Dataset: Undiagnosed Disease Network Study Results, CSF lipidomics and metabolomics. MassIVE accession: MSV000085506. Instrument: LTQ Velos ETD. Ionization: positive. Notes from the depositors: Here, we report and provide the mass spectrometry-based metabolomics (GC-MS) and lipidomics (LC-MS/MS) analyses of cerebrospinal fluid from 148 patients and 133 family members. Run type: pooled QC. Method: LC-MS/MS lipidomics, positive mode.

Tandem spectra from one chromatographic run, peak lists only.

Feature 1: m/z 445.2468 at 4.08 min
185.112; 5
315.170; 5
371.247; 4
409.230; 6
426.783; 8
427.458; 54
428.313; 100
429.070; 9

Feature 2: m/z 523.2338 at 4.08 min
209.035; 36
288.344; 40
305.956; 47
335.057; 40
352.335; 34
387.188; 64
389.235; 34
422.491; 34
433.146; 50
450.105; 84
461.387; 41
465.180; 100
481.293; 44
506.170; 51

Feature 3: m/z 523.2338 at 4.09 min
463.094; 18
465.225; 100
487.471; 5
504.278; 4
505.217; 21
506.212; 33

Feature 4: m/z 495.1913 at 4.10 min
369.184; 13
439.131; 100
495.185; 38

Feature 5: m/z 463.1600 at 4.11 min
275.008; 12
351.040; 17
407.102; 100
463.165; 36

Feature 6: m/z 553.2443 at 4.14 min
465.184; 7
493.033; 10
495.152; 100
535.238; 9
553.247; 30

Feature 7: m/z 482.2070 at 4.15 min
425.134; 5
440.094; 16
464.518; 20
465.220; 100
473.035; 6

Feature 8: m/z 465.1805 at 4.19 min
387.195; 67
409.141; 48
433.170; 100

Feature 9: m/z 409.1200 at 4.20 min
331.156; 64
377.100; 100

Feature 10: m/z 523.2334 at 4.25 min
463.280; 12
465.158; 100
500.773; 5
505.411; 11
515.082; 4

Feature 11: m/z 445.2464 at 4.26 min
96.019; 11
123.162; 15
215.975; 11
255.240; 33
269.049; 27
283.153; 16
313.255; 26
315.297; 25
333.091; 28
341.132; 20
347.405; 14
357.084; 11
371.177; 14
385.215; 54
393.173; 22
407.197; 15
408.960; 21
417.431; 21
423.847; 11
427.335; 89
428.145; 95
429.158; 100

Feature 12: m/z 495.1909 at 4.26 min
369.234; 13
439.164; 100

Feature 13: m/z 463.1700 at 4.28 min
275.009; 9
351.040; 18
407.103; 100
463.166; 28

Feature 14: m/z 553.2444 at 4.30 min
465.261; 6
466.275; 5
493.249; 7
495.220; 100
535.359; 9
544.940; 5

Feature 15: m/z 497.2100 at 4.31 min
97.005; 19
149.036; 6
167.047; 8
181.026; 5
189.032; 22
195.042; 4
197.058; 51
241.063; 14
245.094; 100
301.157; 37
314.124; 8
370.187; 17
371.190; 7
391.108; 6
401.210; 53
419.220; 16
439.128; 4
440.132; 18
441.135; 8
447.171; 12

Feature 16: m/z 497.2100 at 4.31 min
197.091; 13
401.260; 42
419.249; 100
440.199; 12
441.184; 16
447.222; 23
465.205; 58
479.225; 28

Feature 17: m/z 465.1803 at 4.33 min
331.158; 4
387.203; 65
408.249; 6
409.109; 33
433.139; 100

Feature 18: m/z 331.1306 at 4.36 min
83.063; 10
175.011; 67
181.022; 6
227.064; 10
231.080; 39
275.068; 100
313.213; 8

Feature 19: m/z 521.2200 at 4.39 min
281.888; 12
365.247; 10
391.406; 12
409.213; 17
431.232; 10
436.677; 10
444.341; 34
445.303; 12
447.183; 16
461.171; 95
462.229; 11
463.335; 45
468.663; 13
474.181; 15
477.161; 18
485.162; 47
486.215; 14
502.847; 44
503.483; 100
504.460; 42
510.007; 31
515.893; 37

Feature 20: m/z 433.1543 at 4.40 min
321.011; 23
347.038; 5
377.090; 100
388.199; 4

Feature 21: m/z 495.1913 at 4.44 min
369.210; 13
439.111; 100
495.196; 36

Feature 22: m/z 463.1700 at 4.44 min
275.009; 11
351.040; 22
407.103; 100
463.166; 24

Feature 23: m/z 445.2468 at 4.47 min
195.195; 22
239.103; 10
269.226; 23
275.168; 14
284.229; 14
313.327; 19
317.146; 15
325.316; 11
333.226; 37
356.366; 18
357.194; 14
359.409; 8
381.420; 9
383.156; 24
385.124; 49
401.164; 26
404.331; 9
409.331; 10
410.125; 13
427.368; 100
429.104; 75
442.255; 18

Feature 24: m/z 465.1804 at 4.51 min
387.223; 62
409.170; 26
433.187; 100

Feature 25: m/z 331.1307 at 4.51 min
83.072; 11
101.060; 4
175.023; 66
181.027; 6
227.025; 8
231.051; 41
275.077; 100

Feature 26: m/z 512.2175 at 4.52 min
467.312; 9
477.301; 4
494.212; 10
495.287; 100

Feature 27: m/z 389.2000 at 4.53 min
332.134; 28
333.137; 100
389.199; 29

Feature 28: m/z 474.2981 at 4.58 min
324.959; 6
337.131; 4
341.227; 8
343.311; 4
370.350; 5
385.392; 4
387.145; 100
397.299; 7
414.073; 6
415.070; 5
416.233; 5
425.507; 5
438.277; 4
439.287; 31
442.245; 6
450.034; 5
455.355; 10
456.321; 27
457.201; 50
467.834; 35

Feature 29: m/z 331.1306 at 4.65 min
83.063; 12
101.115; 4
174.994; 74
181.033; 9
227.003; 11
231.058; 52
275.029; 100
313.133; 10

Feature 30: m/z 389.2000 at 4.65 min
175.016; 7
176.019; 5
233.083; 4
277.074; 7
332.135; 32
333.137; 100
389.199; 16

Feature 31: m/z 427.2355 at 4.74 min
183.159; 6
185.165; 29
195.208; 5
197.234; 7
203.090; 13
267.114; 7
269.253; 23
287.286; 7
295.236; 10
297.259; 19
315.295; 58
325.042; 9
339.262; 12
353.218; 6
367.204; 29
369.283; 11
381.316; 12
391.269; 9
395.317; 10
409.192; 72
410.389; 26
427.230; 100

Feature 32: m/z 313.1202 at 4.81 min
83.104; 57
175.040; 29
227.067; 8
257.047; 100
267.115; 4
295.253; 12

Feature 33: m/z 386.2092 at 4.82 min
341.214; 4
351.201; 10
368.303; 27
369.209; 100

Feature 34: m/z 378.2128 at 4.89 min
85.084; 8
99.047; 22
101.062; 18
111.092; 14
113.061; 26
115.091; 21
131.092; 7
141.085; 18
157.104; 7
224.120; 9
248.202; 15
317.277; 7
318.102; 9
332.156; 11
333.260; 8
334.132; 7
337.060; 15
343.150; 17
346.100; 12
360.180; 100
361.119; 75
369.296; 7

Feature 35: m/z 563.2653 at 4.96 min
415.239; 5
433.300; 7
449.249; 6
463.335; 5
475.404; 5
498.391; 7
501.418; 4
502.741; 9
503.363; 22
504.148; 8
505.199; 14
507.163; 100
517.695; 4
519.169; 9
528.352; 5
530.562; 5
533.910; 4
544.439; 11
545.321; 49
546.391; 7
554.086; 17

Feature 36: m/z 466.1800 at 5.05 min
104.107; 51
184.074; 100
393.088; 8
448.283; 15

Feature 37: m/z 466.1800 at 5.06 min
104.087; 15
184.094; 27
448.325; 100
449.159; 50

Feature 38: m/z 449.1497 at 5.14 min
260.993; 31
337.025; 56
393.087; 100
449.150; 38

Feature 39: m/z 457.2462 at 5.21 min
156.100; 67
157.121; 18
253.173; 22
255.121; 9
267.120; 11
269.104; 7
325.227; 19
327.219; 12
359.116; 7
369.171; 15
383.257; 10
397.165; 47
399.284; 21
401.305; 7
411.329; 11
413.353; 21
415.176; 9
421.249; 7
422.341; 8
427.864; 7
439.260; 100
440.313; 23

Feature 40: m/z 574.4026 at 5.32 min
183.949; 5
321.983; 9
344.180; 7
365.861; 6
497.302; 5
498.561; 6
514.203; 5
515.170; 6
527.151; 14
539.369; 12
556.228; 20
557.247; 40
565.290; 100
566.034; 40

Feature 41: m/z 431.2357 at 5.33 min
245.094; 13
263.047; 9
319.110; 55
375.173; 100

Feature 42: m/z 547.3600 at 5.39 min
329.333; 5
417.292; 7
447.340; 7
459.398; 5
470.340; 4
487.217; 46
488.296; 13
489.356; 14
491.349; 5
499.330; 13
501.340; 7
503.110; 8
511.191; 7
512.411; 11
515.268; 5
529.353; 100
530.413; 62
538.255; 11
541.237; 16

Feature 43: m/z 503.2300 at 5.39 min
217.099; 15
353.188; 6
371.199; 1
447.171; 22
503.233; 100

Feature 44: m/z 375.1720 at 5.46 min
263.048; 48
319.110; 100
375.173; 61

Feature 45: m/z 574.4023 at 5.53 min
401.212; 10
479.257; 8
480.707; 9
481.431; 11
487.438; 9
497.309; 26
511.188; 10
513.306; 10
514.251; 15
515.037; 9
529.023; 12
529.850; 7
538.425; 8
539.315; 35
542.536; 9
543.484; 7
548.334; 17
555.559; 11
556.464; 72
557.393; 100
565.091; 19
566.028; 16

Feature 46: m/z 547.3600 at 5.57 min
296.334; 5
321.272; 5
327.225; 5
329.250; 6
417.384; 5
431.331; 8
471.283; 5
475.166; 10
487.316; 62
488.296; 25
489.227; 13
502.676; 6
503.328; 11
511.454; 10
515.372; 5
517.281; 7
528.563; 7
529.394; 100
530.458; 63
538.224; 79
539.042; 9
540.866; 8

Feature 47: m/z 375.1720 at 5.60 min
263.047; 48
319.110; 100
375.173; 60

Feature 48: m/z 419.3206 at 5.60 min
133.084; 4
162.111; 24
163.117; 44
190.084; 7
191.090; 91
192.096; 100
208.117; 5
209.123; 63
373.316; 7

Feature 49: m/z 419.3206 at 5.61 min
163.142; 5
191.116; 14
192.111; 13
208.173; 10
209.112; 100
372.361; 7
373.334; 11
400.357; 18
401.326; 28

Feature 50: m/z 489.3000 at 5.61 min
320.112; 10
321.116; 12
375.173; 11
376.176; 64
377.179; 100
433.242; 18

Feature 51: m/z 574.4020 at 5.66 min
416.314; 5
497.379; 6
539.436; 6
556.353; 100
557.471; 59
559.370; 6
565.602; 6

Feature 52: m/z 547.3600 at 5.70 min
475.411; 8
487.333; 10
529.339; 16
530.394; 15
538.246; 100
538.907; 22

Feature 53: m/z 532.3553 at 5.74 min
431.249; 21
487.299; 100
515.375; 10

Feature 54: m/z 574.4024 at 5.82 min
420.379; 4
451.441; 9
452.475; 10
497.285; 8
515.198; 4
539.322; 11
555.386; 7
556.428; 100
557.398; 51

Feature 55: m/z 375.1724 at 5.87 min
263.048; 48
319.110; 100
375.173; 62

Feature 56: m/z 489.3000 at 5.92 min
376.196; 7
377.178; 9
431.235; 6
432.299; 43
433.260; 100
471.373; 27
472.357; 34

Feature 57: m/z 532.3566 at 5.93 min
431.224; 20
487.264; 100
515.354; 72

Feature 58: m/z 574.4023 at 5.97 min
174.982; 8
237.209; 7
317.017; 7
448.316; 8
451.500; 7
481.162; 100
482.067; 21
487.218; 16
497.462; 23
503.055; 16
507.450; 7
514.130; 13
515.095; 26
516.245; 10
517.311; 12
537.510; 8
539.400; 29
542.306; 11
556.431; 29
557.336; 40
565.182; 15
565.981; 21

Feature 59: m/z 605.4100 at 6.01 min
546.434; 19
547.372; 100
587.397; 4

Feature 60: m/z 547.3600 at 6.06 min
415.199; 5
417.344; 6
427.177; 5
459.282; 6
461.260; 7
471.203; 6
473.235; 7
481.476; 5
485.326; 6
486.316; 5
487.215; 19
488.342; 4
489.224; 17
491.386; 5
502.287; 5
503.236; 9
511.336; 7
512.339; 8
517.180; 7
529.327; 61
530.405; 100
538.569; 29

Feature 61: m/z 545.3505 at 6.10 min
345.199; 20
352.912; 11
357.108; 14
359.240; 14
415.310; 25
429.377; 10
451.321; 15
457.070; 16
469.361; 13
471.144; 26
485.245; 76
487.335; 31
489.150; 55
499.305; 12
501.376; 18
509.194; 26
510.352; 17
513.315; 12
527.234; 100
528.181; 87
533.773; 18
536.783; 14

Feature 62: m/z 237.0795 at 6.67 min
104.078; 15
123.030; 6
138.122; 6
159.101; 5
177.028; 12
179.196; 20
191.069; 14
193.246; 4
195.123; 14
209.253; 11
219.160; 100

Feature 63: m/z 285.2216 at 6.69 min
123.143; 6
135.116; 12
151.135; 6
159.153; 8
161.141; 13
163.163; 15
175.226; 8
177.228; 8
187.236; 13
189.124; 9
201.235; 12
203.168; 9
205.151; 19
211.155; 7
215.237; 17
225.162; 14
227.263; 13
229.159; 33
239.178; 6
243.182; 47
257.220; 34
267.229; 100
